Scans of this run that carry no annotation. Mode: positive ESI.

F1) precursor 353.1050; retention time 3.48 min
147.0791, 8; 149.0600, 8; 159.1151, 13; 161.0412, 10; 169.0756, 12; 183.1004, 6; 187.0749, 7; 187.1107, 100; 188.1174, 11; 196.1098, 6
197.1113, 8; 199.0585, 6; 201.0726, 7; 203.1061, 8; 205.0322, 25; 205.1226, 16; 211.0756, 13; 213.0897, 6; 225.1380, 6; 227.0527, 12
229.0692, 7; 231.0441, 6; 233.0252, 13; 233.1049, 8; 239.0683, 19; 243.0825, 12; 245.0628, 15; 245.0957, 6; 249.0576, 10; 261.0943, 7
263.0715, 27; 273.0613, 10; 289.0874, 6; 291.0663, 6; 335.0950, 21; 336.0975, 6

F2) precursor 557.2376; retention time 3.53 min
177.0532, 6; 205.0482, 13; 223.0589, 39; 224.0621, 5; 233.1162, 5; 261.1107, 5; 277.1063, 7; 279.1219, 100; 280.1255, 16; 281.1282, 2

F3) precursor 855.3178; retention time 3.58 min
123.0400, 4; 123.0804, 3; 139.0035, 2; 181.0830, 2; 193.0799, 4; 197.0747, 4; 207.0956, 4; 209.0553, 3; 221.0470, 3; 255.1159, 3
277.1054, 5; 279.1222, 3; 299.0875, 69; 300.0910, 18; 301.1035, 100; 302.1089, 12; 303.1094, 4; 317.0983, 8; 318.1017, 3; 319.1131, 13
369.1532, 3; 397.1871, 3; 415.1972, 3; 427.2608, 3; 449.2097, 3; 451.1895, 3; 456.2262, 3; 479.0832, 4; 497.1065, 5; 577.1677, 43
578.1668, 13; 579.1732, 3; 595.1787, 10; 596.1802, 6; 597.1885, 3; 618.1772, 5

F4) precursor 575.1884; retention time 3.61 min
123.0407, 4; 123.0782, 3; 137.0562, 4; 177.0529, 13; 197.0428, 4; 205.0494, 15; 206.0518, 6; 223.0583, 60; 223.0902, 5; 224.0621, 8
225.0737, 3; 233.0798, 6; 233.1156, 8; 237.1100, 6; 251.1209, 3; 261.1129, 7; 269.1339, 4; 277.1091, 11; 278.1094, 8; 279.1222, 85
280.1264, 17; 281.1295, 4; 283.1161, 5; 293.1001, 8; 294.1016, 9; 295.1101, 8; 295.1486, 10; 297.0756, 5; 297.1341, 8; 299.0877, 22
300.0839, 3; 301.1035, 100; 302.1089, 6; 315.0798, 4; 319.1147, 6; 573.2838, 3

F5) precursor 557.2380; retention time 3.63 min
159.0427, 11; 177.0533, 43; 178.0573, 5; 179.0690, 6; 187.0380, 9; 197.0434, 5; 205.0484, 58; 206.0519, 7; 211.0590, 4; 223.0591, 100
224.0625, 11; 233.1165, 15; 234.1190, 2; 261.1108, 9; 277.1063, 3; 279.1219, 74; 280.1255, 11

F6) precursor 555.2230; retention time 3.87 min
123.0416, 3; 177.0544, 5; 181.0829, 4; 193.0829, 3; 195.0630, 3; 205.0482, 10; 209.0786, 3; 219.1009, 5; 221.0430, 17; 222.0506, 16
223.0582, 23; 223.0945, 4; 224.0603, 4; 231.1005, 4; 233.1161, 7; 234.1237, 5; 261.0727, 2; 261.1125, 4; 263.0916, 7; 267.1192, 3
275.0891, 8; 276.0960, 5; 277.1066, 73; 278.1135, 100; 279.1205, 39; 280.1257, 6; 281.1331, 2; 293.1334, 5; 293.1713, 3; 295.1166, 5
295.1507, 3; 397.1627, 3; 424.1156, 4; 441.1631, 2; 511.2005, 3; 513.1859, 2

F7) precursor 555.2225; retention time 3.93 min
123.0406, 3; 137.0559, 2; 165.0525, 2; 177.0528, 4; 194.0569, 2; 205.0489, 6; 209.0772, 3; 219.1007, 4; 221.0432, 18; 222.0500, 18
223.0589, 13; 231.1011, 5; 233.1150, 7; 260.1069, 2; 261.1109, 3; 263.0908, 11; 267.1190, 2; 275.0938, 3; 276.0986, 2; 277.1057, 57
278.1135, 100; 279.1205, 39; 511.1913, 3

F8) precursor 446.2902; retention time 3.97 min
107.0833, 8; 111.0776, 6; 121.1003, 10; 123.0793, 13; 133.0990, 29; 139.0719, 10; 187.1448, 8; 189.1611, 8; 190.1683, 11; 191.1775, 18
193.0503, 32; 194.0500, 7; 195.0640, 100; 196.0654, 8; 196.9982, 18; 209.0884, 7; 209.1180, 6; 221.0803, 13; 233.1169, 6; 235.0852, 6
237.1077, 7; 249.1093, 7; 263.1372, 6; 271.0970, 7; 289.1064, 6; 303.0422, 6; 313.1474, 6; 331.0411, 8; 333.0847, 16; 383.2265, 10
387.0979, 24; 401.2322, 87; 402.2375, 24; 403.2332, 6; 443.3365, 8; 446.2890, 6

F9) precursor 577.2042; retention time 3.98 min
123.0400, 3; 197.0795, 2; 277.1067, 2; 285.0744, 3; 298.0796, 5; 299.0893, 16; 300.0963, 100; 301.1021, 18; 302.1017, 3; 318.1041, 4
577.2076, 7

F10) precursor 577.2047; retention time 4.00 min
123.0399, 2; 231.1014, 3; 277.1076, 3; 278.1120, 2; 279.1199, 2; 285.0714, 2; 298.0793, 7; 299.0874, 26; 300.0965, 100; 301.1000, 15
317.1039, 2; 318.1073, 6; 577.2050, 2

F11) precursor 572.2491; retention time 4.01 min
99.0454, 4; 123.0393, 7; 137.0571, 5; 181.0805, 9; 191.0707, 5; 195.0990, 9; 197.0795, 8; 209.0757, 5; 221.0464, 11; 222.0507, 8
223.0582, 9; 224.0612, 4; 231.1019, 10; 232.1046, 4; 233.1159, 10; 237.1079, 7; 251.0921, 4; 251.1221, 5; 255.1172, 6; 275.0916, 10
276.0960, 9; 277.1062, 68; 278.1136, 100; 279.1193, 37; 280.1229, 6; 293.1703, 4; 295.1156, 10; 295.1551, 5; 298.0807, 6; 299.0898, 21
300.0960, 41; 301.0973, 5; 309.1323, 4; 313.1616, 5; 325.1639, 3; 397.1633, 9

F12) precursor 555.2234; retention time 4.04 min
121.0998, 3; 137.0576, 5; 139.0052, 3; 139.0745, 4; 165.0513, 3; 177.0534, 4; 179.0676, 4; 191.0739, 4; 195.0954, 7; 197.0759, 4
207.0987, 3; 209.0756, 6; 217.0838, 3; 219.0986, 8; 221.0424, 27; 222.0509, 18; 223.0569, 17; 224.0645, 4; 231.1029, 7; 233.1141, 10
234.1204, 4; 237.1078, 6; 239.0811, 4; 251.1212, 5; 253.1057, 3; 263.0902, 12; 265.1093, 5; 267.1251, 4; 275.0898, 8; 276.0969, 6
277.1060, 66; 278.1134, 100; 279.1201, 24; 281.1273, 3; 325.1596, 3; 511.1997, 5

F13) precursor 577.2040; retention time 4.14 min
99.0430, 3; 123.0402, 10; 137.0544, 3; 137.0968, 7; 151.0695, 3; 175.1105, 3; 176.1162, 3; 183.0626, 3; 193.0843, 5; 197.0774, 5
197.1179, 3; 238.1092, 4; 239.1267, 6; 241.1205, 3; 255.0968, 7; 256.1049, 9; 265.1091, 4; 277.1372, 4; 278.1105, 3; 281.1666, 3
293.1367, 4; 295.1539, 5; 299.0866, 13; 300.0953, 100; 301.0962, 25; 307.1505, 4; 309.1677, 4; 333.1689, 3; 337.1130, 3; 343.0788, 3
371.0722, 5; 489.2404, 5; 533.2134, 9; 534.2183, 4; 575.3111, 4; 577.2029, 5

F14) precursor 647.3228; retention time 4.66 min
123.0410, 13; 137.0569, 13; 151.0740, 9; 181.0805, 9; 189.1615, 12; 191.1740, 10; 197.0788, 9; 207.1742, 9; 209.0778, 9; 231.0991, 9
233.1151, 8; 237.1076, 8; 253.1051, 8; 255.1197, 8; 277.1046, 20; 295.1541, 8; 311.1402, 9; 337.0642, 8; 365.1384, 8; 367.1117, 8
370.2166, 24; 371.0770, 10; 371.2201, 30; 375.1211, 17; 377.1356, 8; 381.0972, 8; 383.0781, 10; 393.1311, 49; 395.1418, 12; 411.1408, 18
421.1245, 26; 422.1357, 11; 439.1408, 100; 440.1387, 22; 601.3254, 9; 647.3182, 17

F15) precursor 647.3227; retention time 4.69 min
123.0408, 9; 123.0791, 11; 137.0564, 8; 179.1065, 9; 181.0787, 10; 191.1770, 9; 197.0790, 14; 207.1718, 14; 209.0771, 7; 237.1097, 7
271.1139, 8; 277.1065, 10; 321.0775, 8; 329.1590, 11; 337.0693, 10; 341.1570, 8; 370.2122, 23; 371.0772, 11; 371.2199, 33; 372.0831, 7
372.2260, 8; 375.1197, 8; 376.1211, 7; 377.1407, 18; 393.1330, 32; 394.1388, 11; 395.1493, 14; 411.1402, 19; 412.1493, 8; 421.1263, 24
422.1335, 12; 437.1219, 7; 439.1360, 100; 440.1408, 24; 601.3145, 15; 647.3188, 25

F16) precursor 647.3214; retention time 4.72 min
123.0394, 14; 123.0831, 13; 125.0588, 8; 137.0575, 20; 181.0828, 16; 189.1642, 11; 191.1806, 22; 197.0784, 11; 207.1731, 21; 223.0938, 10
233.1170, 9; 237.1065, 13; 255.1170, 10; 271.1154, 8; 277.1054, 34; 311.1455, 11; 321.0754, 11; 327.1427, 9; 337.0686, 13; 341.1553, 12
370.2125, 30; 371.2227, 30; 376.1231, 10; 377.1349, 20; 385.1819, 8; 393.1300, 47; 394.1358, 14; 395.1467, 19; 411.1421, 10; 421.1299, 64
422.1334, 16; 439.1393, 100; 440.1409, 24; 583.3035, 15; 601.3278, 12; 647.3199, 32

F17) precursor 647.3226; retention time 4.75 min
123.0407, 16; 137.0527, 10; 179.0676, 7; 189.1612, 18; 190.1699, 7; 191.1801, 14; 195.0959, 13; 197.0772, 7; 207.1749, 15; 209.0794, 7
211.0936, 7; 233.1164, 8; 237.1082, 8; 255.1168, 6; 277.1074, 27; 329.1535, 14; 337.0671, 13; 367.1174, 9; 370.2130, 21; 371.2184, 32
372.2178, 9; 375.1215, 12; 377.1364, 16; 393.1337, 32; 394.1386, 6; 395.1495, 8; 411.1457, 16; 412.1497, 8; 421.1308, 30; 439.1401, 100
440.1422, 22; 575.2930, 7; 583.3094, 12; 601.3224, 9; 629.3040, 7; 647.3237, 21

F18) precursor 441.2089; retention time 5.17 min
85.0664, 3; 95.0853, 3; 102.0904, 14; 107.0845, 4; 109.1017, 3; 121.0621, 6; 123.0408, 7; 123.0787, 4; 123.1154, 5; 137.0564, 2
139.0735, 3; 150.0555, 4; 177.0879, 3; 179.0317, 3; 181.0810, 3; 183.0627, 2; 193.0812, 5; 195.1007, 2; 197.0774, 3; 207.1002, 2
209.0801, 2; 221.1122, 3; 237.1072, 3; 239.1265, 3; 251.0812, 3; 283.2627, 68; 284.2655, 14; 285.2695, 2; 295.1539, 2; 300.2879, 18
301.2904, 5; 340.2706, 2; 340.3202, 100; 341.3237, 22; 342.3285, 4; 439.2009, 2

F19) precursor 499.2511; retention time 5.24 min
97.0611, 3; 107.0851, 4; 109.0987, 5; 113.0592, 4; 121.0610, 5; 123.0401, 11; 123.0788, 5; 123.1151, 3; 137.0543, 3; 137.0949, 5
139.0709, 4; 161.1330, 3; 162.1137, 4; 163.0723, 3; 170.1537, 3; 179.0692, 4; 179.1056, 5; 181.0807, 10; 183.0626, 4; 193.0812, 3
195.0952, 6; 209.0814, 4; 223.0952, 5; 225.0749, 3; 236.1488, 100; 237.1093, 11; 237.1503, 7; 239.0876, 4; 251.1260, 4; 253.1395, 3
255.1187, 4; 267.1190, 5; 325.1660, 3; 482.3857, 12; 483.3905, 4; 499.2502, 3

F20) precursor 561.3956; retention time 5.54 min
95.0837, 4; 99.0408, 4; 101.0588, 4; 109.0977, 6; 121.0583, 5; 123.0399, 14; 123.0800, 9; 137.0930, 5; 139.0762, 6; 179.1007, 5
181.0821, 12; 195.0963, 4; 197.0807, 6; 209.0771, 8; 209.1157, 7; 211.0912, 7; 223.0953, 7; 237.1151, 6; 239.1286, 4; 255.1169, 6
277.1788, 4; 281.1407, 4; 283.1077, 6; 293.1389, 4; 295.1512, 4; 297.1323, 5; 313.1626, 4; 319.1879, 5; 319.2199, 6; 325.1630, 4
327.1447, 6; 403.2068, 5; 501.3419, 4; 559.3561, 4; 559.3916, 5; 561.3965, 100

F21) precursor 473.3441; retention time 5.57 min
95.0840, 3; 97.0634, 4; 99.0413, 4; 113.0572, 6; 123.0379, 5; 123.0774, 3; 124.0464, 3; 125.0938, 4; 131.0826, 3; 135.0801, 6
135.1159, 6; 137.0589, 5; 149.0915, 6; 153.0896, 3; 164.0845, 3; 177.0890, 3; 179.1043, 3; 181.0810, 6; 193.0789, 8; 195.1011, 4
197.0758, 7; 203.1060, 3; 207.0947, 7; 209.0765, 10; 241.1084, 4; 255.1215, 4; 266.1037, 3; 267.1128, 4; 268.1266, 3; 277.1392, 3
281.1438, 4; 295.1437, 3; 383.1531, 3; 471.2201, 4; 473.3449, 100

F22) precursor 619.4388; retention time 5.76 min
97.0652, 3; 101.0612, 2; 115.0730, 3; 123.0388, 4; 123.0780, 6; 137.0567, 4; 163.0723, 4; 165.0496, 2; 165.0874, 2; 179.1052, 4
197.0799, 3; 209.0760, 8; 223.0916, 3; 237.1100, 5; 239.1249, 3; 253.1034, 3; 255.1228, 7; 263.1274, 2; 277.1829, 3; 283.1115, 3
295.1093, 2; 311.1441, 3; 313.1605, 3; 323.1478, 3; 345.1482, 2; 351.1529, 2; 363.1791, 2; 365.1963, 2; 393.9716, 3; 413.9835, 3
477.9847, 6; 540.0065, 14; 558.0198, 5; 617.3773, 4; 617.4174, 2; 619.4387, 100

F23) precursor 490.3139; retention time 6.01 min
97.0633, 6; 99.0417, 9; 101.0582, 7; 109.0635, 8; 111.0795, 11; 119.0834, 5; 121.0995, 9; 123.0393, 12; 123.0769, 10; 127.0726, 5
133.1031, 6; 137.0554, 8; 137.0939, 6; 139.0748, 7; 159.0811, 5; 169.0974, 5; 177.0883, 5; 179.0686, 8; 179.1034, 8; 193.0805, 6
197.0800, 6; 209.0788, 11; 251.1250, 9; 281.1333, 5; 297.1309, 7; 317.2052, 5; 417.3082, 5; 429.3323, 12; 431.3502, 9; 434.2468, 12
473.3635, 7; 487.3633, 77; 488.2993, 22; 488.3635, 29; 488.4224, 8; 490.3160, 100

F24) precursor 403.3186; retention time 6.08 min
95.0843, 5; 97.0643, 8; 115.0727, 6; 121.0658, 8; 121.1014, 7; 123.0404, 11; 123.0770, 11; 123.1186, 5; 125.0546, 6; 137.0562, 6
139.0738, 10; 140.0770, 5; 168.0005, 5; 171.1410, 4; 193.0868, 6; 195.0957, 5; 197.0772, 11; 217.1190, 5; 255.1182, 17; 400.3087, 7
403.3197, 100

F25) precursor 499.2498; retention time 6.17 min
95.0860, 22; 123.0413, 100; 123.0781, 27; 124.0421, 18; 137.0557, 68; 138.0645, 24; 153.0928, 28; 163.0711, 21; 169.0826, 22; 177.0885, 21
179.0670, 30; 179.1064, 25; 181.0846, 58; 195.0959, 35; 197.0780, 26; 207.0950, 18; 209.0778, 27; 211.0928, 18; 223.0923, 23; 235.1351, 27
237.1096, 34; 239.1190, 30; 251.1220, 25; 251.1629, 18; 253.1024, 32; 253.1404, 22; 255.1175, 22; 267.1209, 25; 283.1196, 19; 295.1498, 31
307.1523, 18; 325.1599, 28; 367.1797, 19; 369.1879, 20; 497.2447, 30; 499.2484, 19

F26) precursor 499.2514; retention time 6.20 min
109.0991, 42; 113.0580, 37; 123.0392, 100; 123.0777, 31; 137.0548, 68; 137.0902, 27; 139.0724, 37; 150.0635, 26; 165.0519, 38; 177.0883, 44
179.0652, 26; 180.0745, 27; 181.0836, 66; 183.0623, 29; 193.0851, 36; 195.0967, 77; 209.0753, 37; 221.1161, 25; 223.0928, 28; 235.1277, 27
237.1077, 79; 237.1464, 32; 239.1235, 34; 249.1488, 26; 251.0942, 32; 253.1069, 23; 255.1176, 56; 267.1216, 30; 293.1292, 29; 295.1197, 29
295.1483, 62; 297.1323, 24; 309.1649, 47; 325.1594, 26; 497.2732, 34; 499.2454, 29

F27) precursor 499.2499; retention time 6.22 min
101.0594, 15; 111.0778, 12; 113.0590, 15; 119.0829, 15; 121.0998, 19; 123.0405, 100; 123.0784, 30; 137.0569, 50; 169.0833, 16; 179.0663, 16
179.1056, 27; 181.0831, 66; 183.0625, 15; 191.1048, 13; 193.0848, 30; 195.0983, 24; 197.0768, 21; 203.1051, 12; 207.0990, 12; 209.0770, 22
221.1145, 15; 223.0943, 33; 235.1283, 29; 237.1086, 47; 239.1227, 30; 253.1048, 25; 255.1187, 23; 279.1239, 21; 291.1554, 22; 293.1317, 17
295.1100, 14; 295.1528, 44; 311.1475, 15; 369.1884, 16; 497.2712, 42; 499.2560, 20

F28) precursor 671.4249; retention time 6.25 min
121.0620, 2; 123.0405, 9; 137.0564, 3; 179.0664, 3; 181.0837, 5; 183.0633, 2; 193.0813, 2; 195.1018, 3; 197.0790, 5; 209.0761, 7
223.0903, 3; 237.1090, 5; 251.1282, 2; 253.1033, 3; 255.1204, 4; 267.1211, 2; 295.1540, 4; 309.1678, 2; 311.1458, 2; 323.1467, 3
325.1664, 3; 327.1366, 2; 329.1557, 3; 351.1787, 2; 360.2148, 39; 361.2211, 7; 363.1747, 2; 365.1906, 2; 369.1898, 3; 407.2401, 42
408.2472, 8; 409.2466, 2; 615.3611, 5; 616.3665, 2; 669.3373, 2; 671.4249, 100

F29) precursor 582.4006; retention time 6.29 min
123.0416, 8; 136.0749, 7; 141.0523, 4; 169.0491, 22; 179.0326, 5; 190.1192, 6; 202.1224, 19; 203.1077, 8; 204.1044, 5; 204.1368, 24
205.1421, 6; 209.0801, 5; 220.1319, 7; 230.1167, 84; 231.1201, 12; 232.1328, 100; 233.1353, 16; 248.1276, 20; 249.1313, 5; 258.1115, 15
259.1166, 4; 260.1269, 14; 266.1408, 4; 276.1225, 84; 277.1255, 9; 278.1349, 7; 286.1072, 4; 294.1335, 27; 295.1443, 6; 302.1041, 5
304.1176, 47; 305.1235, 7; 322.1286, 57; 323.1337, 12; 332.1884, 5; 378.1931, 11

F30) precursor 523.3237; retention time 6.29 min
95.0837, 2; 121.0616, 2; 123.0406, 6; 125.0949, 2; 137.0576, 3; 137.0961, 3; 137.1328, 3; 166.0569, 3; 179.0640, 2; 179.1048, 4
181.0811, 5; 195.1016, 4; 197.0784, 2; 205.0809, 3; 209.0763, 4; 221.1141, 4; 222.1190, 2; 223.0935, 4; 233.1559, 2; 237.1113, 6
251.1235, 5; 253.1016, 2; 263.1283, 2; 265.1070, 3; 267.1273, 3; 277.1375, 4; 279.1184, 7; 283.1194, 3; 293.1380, 3; 295.1470, 2
321.1691, 2; 335.1867, 2; 465.2504, 6; 467.2651, 6; 521.3094, 42; 523.3239, 100

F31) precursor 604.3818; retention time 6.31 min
123.0396, 3; 209.0759, 2; 546.3041, 12; 547.3073, 4; 548.3172, 8; 549.3198, 3; 602.3671, 100; 604.3813, 83

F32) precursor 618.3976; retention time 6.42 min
97.0627, 3; 121.0598, 2; 123.0408, 11; 137.0565, 5; 164.0790, 3; 165.0884, 3; 179.0671, 3; 181.0807, 8; 193.0835, 4; 195.0977, 5
197.0751, 5; 209.0766, 3; 237.1061, 5; 253.1439, 2; 255.1194, 5; 265.1033, 2; 269.1364, 2; 277.1799, 2; 283.1175, 3; 295.1103, 2
309.1359, 3; 313.1482, 2; 321.1616, 2; 329.1589, 8; 337.1567, 3; 341.1544, 3; 369.1677, 3; 477.9977, 2; 540.0071, 5; 562.3354, 8
563.3449, 5; 615.3361, 3; 615.4659, 5; 616.3810, 39; 616.4658, 3; 618.3982, 100

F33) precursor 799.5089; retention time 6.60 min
121.0625, 2; 123.0410, 11; 137.0564, 7; 151.0711, 5; 179.1018, 3; 181.0819, 3; 184.0712, 2; 193.0810, 3; 195.0990, 4; 197.0772, 4
209.0781, 4; 219.1208, 3; 221.1139, 3; 223.0927, 4; 235.1272, 2; 237.1107, 4; 251.1268, 3; 255.1223, 3; 266.1520, 3; 267.1208, 2
279.1565, 8; 291.1467, 3; 295.1451, 3; 311.1476, 2; 323.1465, 3; 329.1552, 2; 351.1818, 2; 369.1913, 2; 397.1796, 4; 407.2397, 49
408.2412, 8; 488.2984, 43; 489.3018, 13; 663.4097, 13; 664.4102, 7; 799.5093, 100

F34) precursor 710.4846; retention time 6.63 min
123.0406, 12; 179.0309, 8; 256.1328, 18; 257.1169, 6; 258.1491, 7; 260.1286, 10; 274.1447, 9; 276.1556, 6; 284.1262, 73; 285.1305, 14
286.1431, 40; 302.1373, 73; 303.1397, 10; 304.1537, 14; 312.1227, 21; 314.1373, 24; 320.1501, 10; 330.1330, 98; 331.1347, 15; 332.1487, 20
348.1444, 62; 349.1502, 9; 358.1291, 28; 358.2017, 16; 366.1566, 8; 374.1250, 12; 376.1386, 100; 377.1425, 20; 386.1963, 43; 387.1989, 16
394.1480, 20; 404.2038, 16; 450.2118, 17; 451.2141, 7; 460.2722, 8; 506.2752, 6

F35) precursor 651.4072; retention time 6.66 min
123.0392, 2; 181.0811, 1; 195.0985, 1; 197.0774, 1; 209.0787, 1; 251.1243, 1; 255.1189, 1; 267.1184, 1; 279.1561, 4; 280.1576, 1
295.1490, 1; 311.1440, 1; 337.1600, 1; 341.1560, 1; 519.2589, 1; 521.2706, 2; 593.3314, 4; 594.3286, 2; 595.3438, 6; 596.3525, 2
649.3922, 42; 651.4080, 100

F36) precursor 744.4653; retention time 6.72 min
121.0623, 1; 123.0394, 4; 137.0576, 2; 164.0789, 1; 179.0672, 1; 181.0823, 2; 193.0821, 1; 195.0984, 2; 197.0767, 2; 207.0981, 1
209.0785, 1; 211.0941, 1; 223.0897, 1; 237.1074, 2; 251.1234, 1; 253.1043, 2; 255.1237, 1; 267.1182, 1; 269.1403, 1; 311.1476, 1
323.1467, 1; 327.1429, 1; 329.1580, 2; 345.1443, 1; 369.1884, 1; 385.1815, 1; 387.1961, 1; 425.2178, 1; 441.2080, 1; 614.3323, 1
632.3456, 1; 688.4058, 6; 689.4033, 2; 690.4183, 4; 691.4266, 1; 744.4670, 100

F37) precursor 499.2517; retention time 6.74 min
121.0630, 20; 123.0397, 100; 123.0778, 27; 125.0186, 20; 137.0566, 49; 137.0917, 25; 163.0741, 20; 165.0490, 25; 177.0880, 31; 179.0662, 41
179.1029, 18; 181.0834, 74; 191.0693, 21; 193.0819, 42; 195.0959, 45; 197.0747, 33; 209.0780, 46; 221.1159, 23; 223.0934, 50; 235.0969, 20
235.1322, 32; 237.1083, 36; 237.1467, 18; 251.0888, 19; 251.1251, 40; 253.1028, 30; 253.1396, 27; 255.1185, 63; 267.1188, 19; 279.1544, 21
281.1362, 18; 295.1547, 36; 307.1540, 21; 367.1734, 22; 497.2354, 33; 497.2674, 19

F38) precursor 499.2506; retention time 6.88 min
97.0657, 17; 121.0616, 34; 122.0970, 17; 123.0398, 82; 137.0549, 52; 139.0729, 34; 163.0737, 19; 165.0509, 33; 177.0860, 23; 179.0646, 28
179.1028, 31; 181.0832, 100; 183.0618, 20; 193.0813, 33; 195.0979, 28; 197.0775, 41; 205.0928, 17; 207.0965, 23; 209.0771, 37; 223.0941, 41
235.1284, 32; 237.1109, 46; 239.0893, 28; 239.1255, 19; 251.1253, 31; 253.1031, 44; 253.1392, 19; 255.1194, 51; 295.1521, 28; 309.1712, 28
313.1628, 24; 367.1725, 19; 369.1934, 39; 497.2428, 27; 497.2710, 30; 499.2500, 21

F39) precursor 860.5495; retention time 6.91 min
123.0406, 2; 137.0556, 1; 181.0821, 1; 193.0821, 1; 195.0968, 2; 197.0777, 2; 209.0771, 1; 223.0958, 1; 237.1101, 1; 251.1255, 1
255.1198, 1; 269.1318, 1; 281.1367, 1; 283.1156, 1; 285.1305, 1; 295.1495, 1; 311.1473, 1; 369.1912, 1; 397.1898, 1; 443.2248, 1
455.2277, 1; 471.2176, 1; 804.4897, 4; 805.4894, 1; 858.5344, 11; 860.5502, 100

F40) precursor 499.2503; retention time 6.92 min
121.0611, 33; 123.0400, 100; 124.0424, 14; 137.0557, 58; 139.0730, 13; 151.0731, 16; 165.0496, 33; 166.0556, 14; 177.0885, 17; 179.0669, 32
179.1004, 13; 181.0821, 69; 183.0626, 34; 193.0817, 28; 195.0980, 61; 197.0767, 42; 209.0770, 43; 221.1111, 23; 223.0917, 21; 225.0687, 16
235.1306, 18; 237.1078, 67; 239.1272, 15; 249.1133, 17; 249.1449, 19; 251.1234, 23; 253.1031, 34; 255.1215, 47; 267.1180, 26; 295.1165, 26
295.1506, 29; 311.1475, 25; 365.1547, 13; 369.1861, 21; 497.2427, 22; 499.2505, 24

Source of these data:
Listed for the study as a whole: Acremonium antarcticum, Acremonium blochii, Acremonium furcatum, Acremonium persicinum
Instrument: impact HD
Preparation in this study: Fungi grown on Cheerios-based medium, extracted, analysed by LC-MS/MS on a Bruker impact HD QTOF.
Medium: Cheerios-based medium
Method: LC-MS/MS, Bruker impact HD
Data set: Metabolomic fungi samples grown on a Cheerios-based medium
